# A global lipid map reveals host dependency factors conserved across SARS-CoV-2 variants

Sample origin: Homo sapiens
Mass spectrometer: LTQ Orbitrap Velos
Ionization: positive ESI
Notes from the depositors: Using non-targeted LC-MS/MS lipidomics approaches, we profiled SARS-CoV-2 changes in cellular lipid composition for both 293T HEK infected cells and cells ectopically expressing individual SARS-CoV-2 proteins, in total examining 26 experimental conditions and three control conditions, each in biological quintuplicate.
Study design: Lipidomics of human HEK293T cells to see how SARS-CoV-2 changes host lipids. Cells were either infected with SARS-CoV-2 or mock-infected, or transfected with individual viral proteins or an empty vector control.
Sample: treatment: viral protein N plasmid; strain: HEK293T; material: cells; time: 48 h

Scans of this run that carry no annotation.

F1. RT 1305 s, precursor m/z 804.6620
++++ (over 70%)	184.0746
+++ (30 to 70%)	663.5381	186.0795	164.0098
++ (10 to 30%)	641.5573	387.2831	386.2794	385.2770	185.0790	146.9832	120.9673
+ (up to 10%)	761.5256	745.5310	691.4671	539.2091	457.2751	451.1910	424.4439	380.3264	359.7864	278.8254	276.3321	229.2536	224.8096	211.9344	187.0824	185.0547	183.8631	162.8239	144.0068	100.0173	91.0546

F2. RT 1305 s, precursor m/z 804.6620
++++ (over 70%)	761.4976
+++ (30 to 70%)	746.6458	745.4355	663.5797	619.5364	605.5345	419.3215	418.2842
++ (10 to 30%)	786.5528	420.3837	386.3279	385.3262	184.0321
+ (up to 10%)	787.6863	774.0791	766.7714	762.5977	731.6497	681.0328	664.6439	620.3755	606.1671	539.6880	523.2985	522.3585	506.4208	490.3615	464.3140	454.9962	450.5096	444.2930	415.3317	390.4044	387.2985	186.1083	185.0819

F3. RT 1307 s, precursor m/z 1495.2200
++++ (over 70%)	748.6482	747.6422
+++ (30 to 70%)	749.6429	746.6251
++ (10 to 30%)	762.6904	761.6934
+ (up to 10%)	1436.2377	1435.0918	932.7446	931.6143	930.6796	929.6230	872.7246	871.7053	834.8685	833.8240	832.8782	763.6733	760.6602

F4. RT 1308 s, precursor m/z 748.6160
++++ (over 70%)	184.0746
++ (10 to 30%)	186.0789	185.0782
+ (up to 10%)	184.0544	184.0458	125.0005

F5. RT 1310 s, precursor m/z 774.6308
++++ (over 70%)	184.0052
++ (10 to 30%)	731.4647	185.0185
+ (up to 10%)	651.5582	633.6140	509.4585	186.0086

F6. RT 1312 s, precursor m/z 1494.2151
++++ (over 70%)	747.6356
+++ (30 to 70%)	748.6293	746.6607
++ (10 to 30%)	930.6520	761.6362
+ (up to 10%)	1435.2410	1434.4781	931.6960	929.5870	871.6740	833.6373	832.7367	762.6508	760.6432	745.9823

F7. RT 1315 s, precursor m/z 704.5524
++++ (over 70%)	340.2947
+++ (30 to 70%)	341.2972	339.2914
++ (10 to 30%)	314.2787	184.0736
+ (up to 10%)	690.1105	613.3601	511.6891	414.3312	366.2684	365.2658	364.2617	325.1500	315.2818	313.2736	282.7247	268.2919	267.2902	266.2855	266.2567	258.9535	249.9739	230.9030	230.0664	219.1876	201.2260	192.0947	167.1618	163.0994	148.9887	138.9729	109.1019	106.0646	100.1352	97.1017	95.0854

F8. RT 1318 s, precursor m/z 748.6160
++++ (over 70%)	184.0745
++ (10 to 30%)	186.0789	185.0780
+ (up to 10%)	125.0005

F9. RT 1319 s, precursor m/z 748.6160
++++ (over 70%)	184.0452
++ (10 to 30%)	186.0300	185.0502

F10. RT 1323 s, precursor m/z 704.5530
++++ (over 70%)	340.2947
+++ (30 to 70%)	341.2977	339.2913
++ (10 to 30%)	365.2678	313.2664	312.2633	311.2591	267.2890	184.0746
+ (up to 10%)	605.5763	564.5018	563.5426	548.1817	546.1761	494.9922	418.0698	415.9518	393.2990	366.2684	364.2635	268.2931	266.2856	247.7699	247.2434	206.2421	192.9694	190.1807	168.9465	137.9550	135.1177	131.9582	124.1215	111.1174	97.1016	95.0860	91.0652

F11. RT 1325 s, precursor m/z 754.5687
++++ (over 70%)	393.3136	392.3270
+++ (30 to 70%)	736.6270	394.3117	362.3016
++ (10 to 30%)	363.2947	361.2944
+ (up to 10%)	735.8577	711.6113	710.4949	695.5169	613.6301	296.3541	295.3636	294.3367	270.1786	203.2235

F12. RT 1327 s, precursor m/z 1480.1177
++++ (over 70%)	746.5841	734.7233
+++ (30 to 70%)	748.6533
++ (10 to 30%)	760.5981	734.1099	718.6053
+ (up to 10%)	1421.1691	1170.6183	945.6844	943.8346	930.0769	917.6436	858.6959	764.7015	762.5337	756.7415	747.6481	732.6317	720.7889	601.6860

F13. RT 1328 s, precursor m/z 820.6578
++++ (over 70%)	762.6537
+++ (30 to 70%)	761.5704
++ (10 to 30%)	679.6176
+ (up to 10%)	802.6262	777.5794	776.6692	760.6915	635.7289	635.1055	633.5598	184.0902

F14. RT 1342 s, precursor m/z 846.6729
++++ (over 70%)	661.6122
+++ (30 to 70%)	788.6066	705.5971
+ (up to 10%)	787.7899	786.4716	704.9610

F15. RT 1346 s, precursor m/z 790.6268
++++ (over 70%)	184.0658
++ (10 to 30%)	185.0694
+ (up to 10%)	747.6812	746.6619	525.4771	506.4286	505.4808	406.3780	186.0677

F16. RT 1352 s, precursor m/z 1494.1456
++++ (over 70%)	606.5915
+++ (30 to 70%)	760.6808	747.5170	746.4678	607.5355	605.4936
++ (10 to 30%)	1375.0785	1201.8610	774.6766	748.5944	734.5745
+ (up to 10%)	1450.2013	1434.9578	971.0555	943.7617	791.5967	769.7084	761.8159	705.9887

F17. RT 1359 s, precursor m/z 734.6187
++++ (over 70%)	593.5466
+++ (30 to 70%)	636.5911	183.9794
+ (up to 10%)	614.5801	555.2928	537.6329	494.3022	493.2239	466.3228	465.1493

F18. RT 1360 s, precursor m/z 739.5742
++++ (over 70%)	696.5881	695.5676
+++ (30 to 70%)	559.6569	558.6369
++ (10 to 30%)	577.6334	576.6551	560.6767	400.3368	265.3248
+ (up to 10%)	616.6083	615.5894	598.6541	597.5869	575.6306	561.7618	547.6451	546.6914	483.4407	459.3067	441.4128	414.3625	401.3633	236.2991	164.0982

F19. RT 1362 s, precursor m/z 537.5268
++++ (over 70%)	281.2558
+++ (30 to 70%)	297.2547	263.2717	225.2215	155.1817
++ (10 to 30%)	299.2956	239.2873	169.2015	141.0722	127.1097	99.0466
+ (up to 10%)	519.6602	518.9610	504.2903	409.4063	391.4438	320.3970	297.8567	282.2287	279.8804	257.2984	221.0673	193.2198	183.2315	179.1756	167.0702	165.1551	137.1271	125.1016	123.0944

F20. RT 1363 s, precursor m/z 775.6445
++++ (over 70%)	634.6212
+++ (30 to 70%)	733.6589	717.5839	677.6266	651.7194	184.0206
++ (10 to 30%)	650.6727	633.6044	632.6556	386.3255
+ (up to 10%)	732.8403	731.7441	718.5545	716.7564	653.5949	635.6257	631.7658	613.6800	608.4474	575.4835	537.2958	523.3940	511.4476	505.3655	493.3584	483.3489	465.2678	463.2721	453.5026	424.4304	414.3550	392.3857	390.3420	366.3431	186.1049	185.1015

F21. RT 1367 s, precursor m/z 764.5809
++++ (over 70%)	262.2545
+++ (30 to 70%)	263.2578
++ (10 to 30%)	722.5225	280.2654	250.2544	164.0093	146.9826	120.9668
+ (up to 10%)	721.5188	641.5523	624.5439	623.5410	619.5706	603.6072	602.5682	601.5594	587.6014	586.5972	483.3351	481.2713	386.2444	340.3596	281.2687	279.2696	265.2753	264.2699	251.2583	184.0739	145.9987	135.1173	123.1173	121.1020	109.1019	97.1018	97.0653	95.0861

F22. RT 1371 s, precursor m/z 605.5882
++++ (over 70%)	588.5137	570.5432	299.2336
+++ (30 to 70%)	346.3120
+ (up to 10%)	589.2732	587.0149	571.2740	569.6777	345.2949	341.4012	300.3728	265.2788

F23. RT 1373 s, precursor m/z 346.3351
++++ (over 70%)	272.2785
+++ (30 to 70%)	254.3005
++ (10 to 30%)	271.3327	149.1155	135.0430	121.0709
+ (up to 10%)	328.3846	290.2101	253.2867	168.1792	164.1642	163.1358	157.1986	153.1830	150.1623	139.1546	136.0999	125.1170	123.1420	122.1335	116.1412	115.1235	114.1375	113.0712	111.1016	110.1298	109.1302	107.0502	100.1252	99.1180	96.1181	95.0900	93.0433	82.0257	81.0589	79.0889

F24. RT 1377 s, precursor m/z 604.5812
++++ (over 70%)	586.6229
++ (10 to 30%)	587.5635	574.6733	569.6202	345.3773	299.2848	282.2907
+ (up to 10%)	585.0184	348.3187	347.2597	346.1008	340.3960	305.2393	292.3116

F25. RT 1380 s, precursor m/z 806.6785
++++ (over 70%)	392.3011
+++ (30 to 70%)	415.3073
++ (10 to 30%)	806.6879	788.5770	421.3514	420.3210
+ (up to 10%)	763.6725	762.7561	748.6500	665.5440	551.4294	523.4180	497.3684	446.4454	443.3073	422.3318	418.2308	390.3606	389.2800	387.3787	386.3372	385.2907	361.3435	294.3157

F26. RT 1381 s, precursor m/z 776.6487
++++ (over 70%)	184.0160
+++ (30 to 70%)	733.4620
++ (10 to 30%)	185.0212
+ (up to 10%)	653.6957	635.5635	483.3353	465.3103	414.2924	186.0127

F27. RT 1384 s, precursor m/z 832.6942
++++ (over 70%)	418.2827
+++ (30 to 70%)	774.6005	691.6073	647.6533	415.2997
++ (10 to 30%)	814.6860	789.5798	773.6002	772.6561	492.4435
+ (up to 10%)	796.6710	788.6642	771.8038	745.5424	731.7611	730.9380	669.7633	633.5696	577.6860	565.5767	551.3714	536.6736	523.3779	503.2559	494.5190	493.5170	464.2390	448.2537	447.3996	446.3429	443.5333	390.2922	320.3645	268.0043	185.8985	184.0842

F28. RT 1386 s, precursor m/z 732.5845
++++ (over 70%)	365.2611	364.2832
+++ (30 to 70%)	714.6090	368.2968	366.2563
++ (10 to 30%)	369.3247	367.3038
+ (up to 10%)	713.9850	591.6097	420.3340	394.3094	393.3011	392.3385	341.3741	340.3879	339.2881	268.2973	267.2678	266.2545	184.0657

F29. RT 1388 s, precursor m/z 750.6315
++++ (over 70%)	184.0701
++ (10 to 30%)	186.0595	185.0772
+ (up to 10%)	728.6909	707.6890	512.5172	511.5220

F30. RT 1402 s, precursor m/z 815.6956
++++ (over 70%)	184.0142
++ (10 to 30%)	797.7368	755.6475	185.0339
+ (up to 10%)	796.5895	756.6089	754.8574	632.6771	631.7297	186.0420

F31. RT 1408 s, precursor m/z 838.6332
++++ (over 70%)	146.9826
+++ (30 to 70%)	655.5651	633.5851
++ (10 to 30%)	838.6339	779.5589	654.6107
+ (up to 10%)	778.6036	777.6005	653.6075	652.6051	534.3931	497.3023	467.2561	265.2540	184.0746	147.0047	109.1017	97.1016	95.0860

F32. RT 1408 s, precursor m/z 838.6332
++++ (over 70%)	779.8909
+++ (30 to 70%)	778.8839
++ (10 to 30%)	655.6804
+ (up to 10%)	777.8478	654.9163	633.6705

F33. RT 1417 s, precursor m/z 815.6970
++++ (over 70%)	184.0517
++ (10 to 30%)	797.6874	796.6891	185.0542
+ (up to 10%)	757.5179	691.7189	186.0168

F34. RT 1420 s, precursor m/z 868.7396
++++ (over 70%)	792.6968
+++ (30 to 70%)	810.6189	184.0281
++ (10 to 30%)	809.7302	792.0410	648.5861	630.6233
+ (up to 10%)	812.6145	811.7674	808.7849	807.8352	793.3483	781.7141	770.6181	683.5309	661.7017	649.9407	629.6472	564.3337	528.2858	463.2129	207.9133

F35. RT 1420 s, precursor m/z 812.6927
++++ (over 70%)	184.0744
++ (10 to 30%)	264.2672	207.9992	146.9828
+ (up to 10%)	777.5731	753.5716	671.6014	620.9203	607.5774	588.2455	549.2527	526.3537	497.9471	478.3173	415.7202	409.8505	265.2724	263.3063	233.7407	229.0828	147.1136	147.0703	116.0241	97.8953	91.8794

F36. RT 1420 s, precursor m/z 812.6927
++++ (over 70%)	794.6270
++ (10 to 30%)	753.6368	632.6797
+ (up to 10%)	795.2875	792.9560	769.5781	754.4921	752.5485	751.6906	725.5045	713.5735	689.6797	671.6634	650.5806	631.7536	630.8246	629.7155	627.5619	606.6302	494.3957	207.9253	184.0001

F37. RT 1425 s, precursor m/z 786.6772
++++ (over 70%)	768.5778
++ (10 to 30%)	645.7153	606.6847	183.9915
+ (up to 10%)	769.3367	766.9739	743.5009	727.4009	689.6652	688.3705	644.8021	624.6842	623.7726	605.6862	604.4762	519.1437	395.4139	394.3027	393.3148	392.1453	367.2941

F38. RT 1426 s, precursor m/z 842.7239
++++ (over 70%)	766.5875
+++ (30 to 70%)	784.6336
++ (10 to 30%)	783.7944	604.5951	184.0195
+ (up to 10%)	799.6837	785.7321	782.7299	767.3160	657.6506	622.4926	603.9047	586.6262

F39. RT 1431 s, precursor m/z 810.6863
++++ (over 70%)	146.9826
+++ (30 to 70%)	751.5754	627.6047	262.2543	184.0745
++ (10 to 30%)	669.5854	647.6003	626.5883	605.5626	207.9989	164.0093	120.9669
+ (up to 10%)	767.5607	750.5814	682.4547	603.5378	543.9165	467.2567	419.3451	418.3426	417.3365	335.2369	324.0722	324.0202	295.3235	291.2323	280.2643	265.2539	264.2698	250.2528	247.2072	185.0770	177.1128	133.0861	109.1016	95.0857

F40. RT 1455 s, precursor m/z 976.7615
++++ (over 70%)	958.7545	916.8047	802.6326
+++ (30 to 70%)	917.8525	908.4793	894.7910	891.6527	695.6809	402.2722
++ (10 to 30%)	940.5270	937.7371	933.9135	932.9494	918.7836	889.6777	868.0188	860.6417	856.6953	852.8132	851.9528	825.7866	824.9198	804.7131	778.6135	722.1890	714.9432	706.5471	702.5999	693.9678	669.6336	590.4946	584.5624	571.0635	428.2010	421.4150	237.2740
